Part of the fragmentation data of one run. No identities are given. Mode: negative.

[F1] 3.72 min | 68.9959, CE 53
69.010 100

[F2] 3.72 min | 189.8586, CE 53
61.988 100
91.992 25
149.042 23
114.989 18

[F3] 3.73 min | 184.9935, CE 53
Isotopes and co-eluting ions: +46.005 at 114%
68.996 100
91.990 30
128.895 20
171.832 19
112.134 18

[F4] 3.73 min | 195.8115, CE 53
91.991 100
160.844 99
89.092 42
70.100 35

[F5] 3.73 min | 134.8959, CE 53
134.896 100
92.026 73
99.927 65
66.010 30
65.014 29
84.014 26
55.956 21

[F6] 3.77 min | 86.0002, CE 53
86.000 100
78.137 6
77.477 5
54.601 5

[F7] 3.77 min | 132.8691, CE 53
132.869 100
68.996 100
115.005 22
71.014 20
112.987 13
112.922 9
114.977 9
55.026 8

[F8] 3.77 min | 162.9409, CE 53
61.988 100

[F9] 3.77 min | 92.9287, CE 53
65.014 100
92.929 70
64.007 25
65.012 19
57.894 18

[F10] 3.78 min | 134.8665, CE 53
134.867 100
99.927 23
92.026 21
91.991 9
97.938 8
52.908 6

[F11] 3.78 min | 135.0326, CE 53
135.033 100
92.026 56
65.015 36
91.992 31
71.014 24

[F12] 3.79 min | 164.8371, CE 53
61.988 100
91.990 41
80.999 40
146.817 37
69.005 33

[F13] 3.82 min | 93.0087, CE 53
93.011 100
65.015 78
64.007 21
74.951 18

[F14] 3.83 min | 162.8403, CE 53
61.988 100
162.840 12
148.390 4
110.202 4

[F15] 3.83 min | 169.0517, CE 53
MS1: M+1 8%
83.015 100
169.052 91
57.035 65
85.030 51

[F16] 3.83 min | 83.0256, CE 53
83.026 100
63.207 11
70.532 11

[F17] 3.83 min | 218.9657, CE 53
68.996 100
112.987 38
91.993 35
61.988 23
134.054 23
70.999 20
157.973 18
56.018 15
59.959 15

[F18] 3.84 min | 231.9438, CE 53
61.988 100
99.927 18
90.270 6
72.623 6
84.519 6
79.920 6
85.688 5
51.825 5
53.224 5

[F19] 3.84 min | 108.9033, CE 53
91.990 100
59.795 59
83.007 58
66.871 56
50.241 48

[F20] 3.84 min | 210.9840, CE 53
91.990 100
68.996 73
195.032 55
161.843 54
121.848 49
69.952 47
119.089 47
59.057 41

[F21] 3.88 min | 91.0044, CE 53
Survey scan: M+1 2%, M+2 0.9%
63.980 100
59.885 97
65.240 94
59.610 76

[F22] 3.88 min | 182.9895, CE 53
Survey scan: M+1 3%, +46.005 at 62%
68.996 100
112.987 26

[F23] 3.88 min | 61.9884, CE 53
61.988 100

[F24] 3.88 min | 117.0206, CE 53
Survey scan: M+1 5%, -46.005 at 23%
99.927 100
73.030 86
117.021 25

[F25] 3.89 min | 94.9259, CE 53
94.926 100
91.992 83
70.961 48
84.100 44

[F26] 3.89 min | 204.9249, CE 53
61.988 100
75.099 10
63.643 9
62.988 9
54.661 8

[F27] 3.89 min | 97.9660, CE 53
61.988 100
71.692 30
61.905 26
67.612 25
68.388 25

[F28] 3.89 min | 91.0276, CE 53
71.585 100
71.464 96
51.936 87
50.948 85

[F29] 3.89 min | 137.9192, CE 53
61.988 100
97.686 23
61.991 18
120.225 18
90.919 18
88.143 17
72.380 17
58.800 15
63.204 15

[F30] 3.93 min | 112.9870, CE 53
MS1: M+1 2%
68.996 100

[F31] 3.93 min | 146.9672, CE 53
61.988 100

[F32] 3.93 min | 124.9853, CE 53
61.988 100
56.530 4

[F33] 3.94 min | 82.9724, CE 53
79.794 100
53.312 96
53.746 89
54.116 85
53.368 84

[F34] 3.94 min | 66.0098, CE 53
66.010 100
56.196 1

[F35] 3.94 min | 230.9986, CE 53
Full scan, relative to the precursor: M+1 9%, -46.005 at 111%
68.996 100
91.990 56
116.930 17
51.007 15

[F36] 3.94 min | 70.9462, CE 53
66.866 100
67.310 87
60.384 86
55.745 79

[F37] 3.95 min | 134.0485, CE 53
134.049 100
91.992 77
116.203 72
113.584 69
91.543 68
78.300 64
68.774 64

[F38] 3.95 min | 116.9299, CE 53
99.927 100
73.030 51
116.930 46
91.989 14

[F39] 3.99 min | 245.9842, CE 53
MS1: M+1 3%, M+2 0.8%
61.988 100

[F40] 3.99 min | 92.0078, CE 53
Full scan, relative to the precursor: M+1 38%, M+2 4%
75.553 100
55.156 99
82.176 98
63.863 96
54.464 89
67.579 86

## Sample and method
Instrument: Thermo Q Exactive Orbitrap
Sample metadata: run type: blank
Title: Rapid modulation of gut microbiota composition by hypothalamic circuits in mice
